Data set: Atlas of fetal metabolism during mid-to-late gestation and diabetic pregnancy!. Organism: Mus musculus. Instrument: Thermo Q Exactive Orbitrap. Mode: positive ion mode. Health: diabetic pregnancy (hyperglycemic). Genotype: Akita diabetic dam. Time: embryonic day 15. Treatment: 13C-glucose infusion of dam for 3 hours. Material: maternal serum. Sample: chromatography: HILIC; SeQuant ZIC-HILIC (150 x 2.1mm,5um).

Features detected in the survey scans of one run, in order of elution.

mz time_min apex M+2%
176.813 17.10 2.2e5 -
524.767 17.10 2.2e5 -
722.680 17.10 1.9e5 -
424.810 17.10 1.9e5 -
744.661 17.10 1.6e5 -
760.636 17.10 1.5e5 57
400.766 17.10 1.5e5 -
160.924 17.10 1.2e5 -
356.776 17.10 1.1e5 -
822.636 17.10 1.0e5 -
724.678 17.10 1.0e5 -
498.724 17.10 9.7e4 -
806.662 17.10 8.5e4 -
598.680 17.10 8.3e4 -
436.724 17.10 8.2e4 -
824.635 17.10 7.3e4 -
844.616 17.10 7.3e4 -
94.927 17.10 6.4e4 -
176.842 17.10 6.3e4 -
626.722 17.10 6.0e4 -
236.837 17.10 5.9e4 -
364.808 17.10 5.9e4 -
782.617 17.10 5.8e4 -
178.846 17.10 5.8e4 -
862.590 17.10 5.3e4 -
176.906 17.10 5.2e4 -
176.858 17.10 5.2e4 -
698.636 17.10 4.6e4 -
176.888 17.10 4.5e4 -
526.765 17.10 4.2e4 -
178.897 17.10 4.2e4 -
264.853 17.10 4.1e4 -
600.677 17.10 3.6e4 -
692.679 17.10 3.6e4 -
232.040 17.10 3.6e4 -
94.926 17.10 3.2e4 -
160.912 17.10 3.1e4 -
418.738 17.10 2.9e4 -
138.901 17.10 2.7e4 -
610.700 17.10 2.5e4 -
351.098 17.10 2.3e4 -
592.724 17.10 2.2e4 -
94.923 17.10 2.2e4 -
180.871 17.15 4.6e5 -
140.917 17.15 3.9e5 -
414.742 17.15 3.4e5 -
370.752 17.15 2.0e5 -
676.654 17.15 2.0e5 52
576.698 17.15 2.0e5 -
738.653 17.15 1.7e5 -
240.873 17.15 1.6e5 -
416.740 17.15 1.4e5 -
740.652 17.15 1.1e5 -
280.826 17.15 1.0e5 -
578.696 17.15 1.0e5 -
160.881 17.15 9.0e4 -
372.750 17.15 8.7e4 -
776.610 17.15 8.2e4 -
243.980 17.15 8.2e4 -
380.782 17.15 8.0e4 -
642.696 17.15 7.6e4 -
778.608 17.15 7.4e4 -
840.608 17.15 6.9e4 -
342.826 17.15 6.9e4 -
318.782 17.15 6.1e4 -
98.926 17.15 6.0e4 -
860.591 17.15 5.9e4 -
136.021 17.15 5.6e4 -
178.935 17.15 5.6e4 -
480.738 17.15 5.5e4 -
876.566 17.15 5.4e4 -
442.782 17.15 5.1e4 -
614.653 17.15 5.1e4 -
514.698 17.15 5.1e4 -
798.590 17.15 5.0e4 -
178.900 17.15 4.8e4 -
542.740 17.15 4.8e4 -
878.563 17.15 4.5e4 -
452.697 17.15 4.0e4 -
800.588 17.15 3.6e4 -
516.696 17.15 3.6e4 -
198.898 17.15 3.3e4 -
922.592 17.15 3.2e4 -
580.695 17.15 3.0e4 -
898.544 17.15 2.9e4 -
336.809 17.15 2.9e4 -
700.665 17.15 2.8e4 -
842.609 17.15 2.7e4 -
814.564 17.15 2.6e4 -
714.608 17.15 2.0e4 -
962.544 17.15 1.9e4 -
288.005 17.21 1.0e5 -
198.922 17.21 6.2e4 -
277.094 17.21 5.4e4 -
176.861 17.21 4.0e4 -
254.864 17.21 3.8e4 -
119.089 17.21 3.3e4 -
102.055 17.21 2.9e4 -
199.893 17.21 2.2e4 -
978.514 17.21 2.0e4 -
